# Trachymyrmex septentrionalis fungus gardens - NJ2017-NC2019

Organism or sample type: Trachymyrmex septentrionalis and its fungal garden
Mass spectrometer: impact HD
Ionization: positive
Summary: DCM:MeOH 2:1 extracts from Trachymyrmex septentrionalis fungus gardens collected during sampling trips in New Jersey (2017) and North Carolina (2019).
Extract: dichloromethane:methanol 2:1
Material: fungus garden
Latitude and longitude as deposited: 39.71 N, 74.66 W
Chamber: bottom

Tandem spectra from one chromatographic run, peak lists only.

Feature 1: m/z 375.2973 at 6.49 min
m/z:
157.078 183.097 195.097 197.114 208.107 209.115 221.116 223.132 234.124 235.133 249.149 250.155 251.164 375.297
Int.:
66 21 36 24 22 35 22 49 24 79 89 75 48 100

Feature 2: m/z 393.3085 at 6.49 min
m/z:
157.079 159.095 195.099 197.114 209.115 211.130 223.131 234.125 235.134 249.149 250.156 251.163 375.298 376.301
Int.:
79 29 63 24 46 26 52 27 50 100 67 54 67 24

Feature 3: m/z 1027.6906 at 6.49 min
m/z:
149.110 193.103 221.139 255.197 269.215 301.208 477.368 559.449 560.452 605.457 606.461 981.689 1025.680 1027.685
Int.:
13 20 19 30 20 15 33 100 40 57 25 12 28 35

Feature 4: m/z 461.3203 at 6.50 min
m/z:
83.055 133.077 138.031 149.035 152.049 153.071 159.095 166.026 207.081 208.086 231.119 232.123 458.355 459.342
Int.:
9 9 16 7 8 10 10 8 96 12 100 11 16 76

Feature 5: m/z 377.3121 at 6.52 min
m/z:
107.057 142.053 149.110 157.079 158.082 159.095 171.098 183.096 211.131 223.132 251.164 252.172 253.180 377.313
Int.:
11 11 16 100 12 57 13 16 14 11 14 11 10 79

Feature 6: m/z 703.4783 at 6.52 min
m/z:
184.053 251.113 319.215 405.215 447.265 529.349 547.359 548.364 549.377 577.372 603.385 604.389 701.491 703.478
Int.:
69 8 30 11 9 15 39 12 24 9 46 25 100 38

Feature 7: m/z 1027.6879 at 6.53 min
m/z:
154.101 193.104 477.373 559.449 560.454 561.376 605.458 606.456 871.552 884.592 1023.690 1024.673 1025.685 1027.695
Int.:
15 17 27 61 17 15 34 16 16 17 17 29 59 100

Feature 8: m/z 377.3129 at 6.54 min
m/z:
142.054 149.110 157.079 158.083 159.095 171.096 183.098 197.115 209.114 211.130 251.165 252.172 253.180 377.313
Int.:
11 13 100 10 52 9 9 8 8 9 11 13 9 72

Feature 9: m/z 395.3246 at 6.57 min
m/z:
83.054 157.079 169.080 171.096 183.098 197.113 199.130 209.115 211.131 213.145 223.131 251.164 253.181 377.312
Int.:
40 100 44 41 49 47 46 54 100 47 57 69 47 83

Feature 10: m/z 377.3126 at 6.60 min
m/z:
149.110 157.079 158.084 159.095 183.098 195.097 197.114 209.115 211.130 237.148 251.166 252.172 253.180 377.312
Int.:
14 100 13 50 13 11 15 12 12 12 16 18 13 56

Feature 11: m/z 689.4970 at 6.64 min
m/z:
184.054 319.213 447.268 559.360 560.365 561.373 562.381 599.394 601.409 627.440 671.490 686.469 687.479 689.499
Int.:
15 14 16 61 22 28 10 14 14 13 16 15 48 100

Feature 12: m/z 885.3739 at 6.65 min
m/z:
119.059 455.098 515.242 575.265 576.269 649.213 689.245 690.249 767.294 768.297 807.325 808.327 883.587 885.374
Int.:
66 10 11 32 10 29 33 12 59 30 36 27 23 100

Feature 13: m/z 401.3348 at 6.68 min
m/z:
81.038 95.056 107.058 121.076 133.077 137.035 145.079 159.094 175.091 185.115 365.311 383.322 384.330 401.335
Int.:
19 30 23 18 16 15 16 15 25 16 15 27 16 100

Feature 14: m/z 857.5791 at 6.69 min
m/z:
184.055 259.159 275.188 277.202 335.209 545.346 561.339 713.459 715.477 729.458 730.453 854.570 855.566 857.577
Int.:
12 7 7 10 10 11 7 13 8 24 8 14 65 100

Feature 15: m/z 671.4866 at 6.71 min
m/z:
95.056 109.073 259.153 317.197 318.205 319.215 320.216 373.229 375.242 377.255 395.244 668.460 669.470 671.487
Int.:
2 2 3 4 2 5 2 4 5 3 1 4 7 100

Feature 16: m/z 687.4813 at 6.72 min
m/z:
184.055 335.210 373.225 391.240 557.343 558.349 559.356 560.361 561.378 609.421 627.443 671.486 685.468 687.481
Int.:
17 26 11 16 71 31 38 21 12 14 21 11 31 100

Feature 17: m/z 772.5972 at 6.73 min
m/z:
184.055 257.213 274.240 275.224 280.250 292.253 300.279 301.283 310.265 556.508 574.518 575.522 592.528 593.530
Int.:
42 26 36 47 17 42 100 22 15 18 50 20 39 19

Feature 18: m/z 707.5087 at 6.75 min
m/z:
184.054 207.082 311.137 423.230 435.231 435.264 447.230 504.374 559.359 577.370 578.375 704.517 705.522 707.509
Int.:
18 14 18 48 22 15 37 14 28 92 32 100 39 59

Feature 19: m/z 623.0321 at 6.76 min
m/z:
289.931 331.945 351.951 393.964 413.971 415.968 455.983 457.976 475.989 477.985 540.005 541.008 558.015 623.032
Int.:
6 10 8 19 11 10 16 7 19 33 90 8 25 100

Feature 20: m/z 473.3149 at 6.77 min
m/z:
249.054 250.059 305.119 306.123 361.185 362.189 417.249 418.253 471.334
Int.:
31 3 57 12 100 25 12 5 4

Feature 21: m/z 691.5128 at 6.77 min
m/z:
211.040 223.115 321.231 377.257 436.273 449.283 519.363 549.375 561.375 562.378 673.503 688.483 689.494 691.513
Int.:
15 13 11 11 13 35 16 14 100 32 25 22 17 83

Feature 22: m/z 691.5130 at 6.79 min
m/z:
211.041 321.230 377.260 449.282 519.363 549.375 561.376 562.380 563.385 673.503 674.504 688.485 689.493 691.513
Int.:
9 9 8 18 8 9 100 33 7 18 7 12 15 48

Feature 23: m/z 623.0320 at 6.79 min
m/z:
289.932 331.945 351.952 393.964 413.971 415.968 455.983 457.979 475.990 477.985 540.005 541.007 558.015 623.032
Int.:
6 10 7 20 13 11 19 7 19 37 86 10 28 100

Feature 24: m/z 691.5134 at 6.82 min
m/z:
211.040 319.214 447.267 449.282 559.360 560.365 561.375 562.378 563.382 671.487 673.503 674.504 689.497 691.512
Int.:
9 10 13 11 28 8 100 33 8 9 11 7 30 33

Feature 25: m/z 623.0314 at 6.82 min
m/z:
289.932 331.946 351.951 393.964 413.971 415.965 455.982 457.980 475.990 477.986 540.004 541.008 558.015 623.031
Int.:
7 11 7 22 12 13 18 7 22 34 95 10 28 100

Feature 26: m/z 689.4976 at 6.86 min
m/z:
211.039 319.215 375.243 447.267 489.315 517.349 547.359 559.359 560.362 561.374 562.377 671.487 672.492 689.499
Int.:
5 15 9 17 5 7 6 100 29 43 11 11 5 41

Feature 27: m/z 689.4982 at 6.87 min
m/z:
267.109 319.213 375.244 434.262 447.266 448.271 517.346 547.359 559.359 560.362 561.369 671.488 672.492 689.498
Int.:
5 16 9 5 11 4 5 7 100 36 13 12 5 39

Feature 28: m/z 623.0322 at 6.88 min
m/z:
289.932 331.944 351.951 393.964 413.972 415.967 455.984 457.977 475.991 477.985 540.004 541.007 558.015 623.032
Int.:
6 10 7 18 12 12 17 5 19 32 88 10 28 100

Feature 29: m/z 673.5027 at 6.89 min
m/z:
319.214 320.219 321.230 337.266 375.243 376.247 377.258 378.261 670.476 671.486 673.503
Int.:
10 2 2 1 6 1 2 1 1 7 100

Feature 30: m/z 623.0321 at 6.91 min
m/z:
289.931 331.944 351.952 393.964 413.970 415.967 455.984 457.979 475.990 477.986 540.003 541.005 558.015 623.031
Int.:
8 11 7 19 13 12 18 7 21 35 100 12 33 100
